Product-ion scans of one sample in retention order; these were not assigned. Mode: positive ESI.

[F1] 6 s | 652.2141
230.8238 60
314.9583 52
337.1046 999
338.0794 73
338.1107 200
339.1013 62
356.9821 60
365.1375 62
440.8697 70
472.7799 86
473.8152 42
500.8407 62
552.7511 44
566.9026 67
592.7842 109

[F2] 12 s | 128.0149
82.0045 40
83.0304 31
84.0380 31
84.9512 103
86.9465 34
86.9879 64
100.0214 27
102.9636 42
103.9711 23
104.9995 22
110.0033 519
111.0020 61
112.0104 23
114.0381 39
118.0308 86
119.0294 44
123.0094 25
128.0142 999

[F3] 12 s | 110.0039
82.0082 906
83.0084 81
86.9873 829
96.9849 148
97.9843 59
100.0177 966
101.0208 126
104.9975 603
110.0030 999

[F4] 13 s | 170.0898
85.0202 29
85.0709 20
96.0608 44
96.9832 20
109.0741 58
109.9460 18
124.0819 223
125.0799 23
125.9842 17
126.0978 70
129.0134 18
129.0338 27
138.0318 22
147.0262 91
159.0624 28
165.0322 93
166.0257 25
170.0907 999

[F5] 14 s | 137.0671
94.0603 22
120.0507 5
121.0161 7
122.0296 5
137.0673 999

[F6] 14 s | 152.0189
76.0695 999
77.0713 70
90.9716 21
110.0048 21
128.0136 34
146.0282 27
152.0198 557

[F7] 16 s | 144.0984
84.0744 17
84.9373 6
85.0241 8
94.0404 8
98.0898 113
100.0388 11
102.0479 7
110.0539 10
115.0086 7
116.0670 6
126.0490 10
144.0987 999

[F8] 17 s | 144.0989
84.0727 7
85.0824 16
98.0898 164
101.0546 6
126.0507 10
127.0379 13
127.0823 10
128.0363 10
135.0026 8
144.0979 999

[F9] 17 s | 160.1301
100.0703 17
100.9387 20
101.0529 53
112.9831 15
113.1113 11
114.0511 96
115.0337 21
130.0563 11
142.0498 16
142.0799 18
143.0695 13
146.9582 12
160.1299 999

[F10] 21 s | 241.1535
84.9479 7
114.0598 10
125.0462 7
126.0144 6
128.0271 11
128.1094 6
141.1760 7
146.0922 7
152.9657 8
165.0664 11
166.0705 28
168.0831 21
169.0960 11
171.0492 11
179.0742 28
181.0600 16
182.0837 10
195.0777 9
196.0842 77
216.9227 12
217.0074 9
222.0373 9
222.0916 21
224.0623 9
225.0152 8
235.0238 9
236.9693 10
241.1536 999

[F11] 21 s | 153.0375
91.0578 21
106.0590 10
110.0311 57
119.0343 15
131.9700 15
136.0075 53
136.0351 14
136.0706 18
136.9233 14
137.0403 16
153.0382 999

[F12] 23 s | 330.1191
93.0624 59
98.0522 47
123.0542 61
136.0715 737
136.0919 74
137.0744 131
149.0567 999
152.0675 91
153.0991 44
154.0828 487
155.0903 70
156.0635 87
165.0587 47
168.9790 40
172.9571 40
179.0088 51
189.0816 47
216.0122 53
217.0762 44
234.0505 40
241.1017 72
270.1047 59
285.0029 66
302.0029 53
313.0684 76
328.1022 59
328.1788 55
330.1174 299

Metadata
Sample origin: Homo sapiens
MS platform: maXis
Study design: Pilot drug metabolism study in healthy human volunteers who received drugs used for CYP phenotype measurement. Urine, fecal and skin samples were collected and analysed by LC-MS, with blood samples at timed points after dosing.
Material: urine
Clinical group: healthy
Study: DrugMetabolism
Tags: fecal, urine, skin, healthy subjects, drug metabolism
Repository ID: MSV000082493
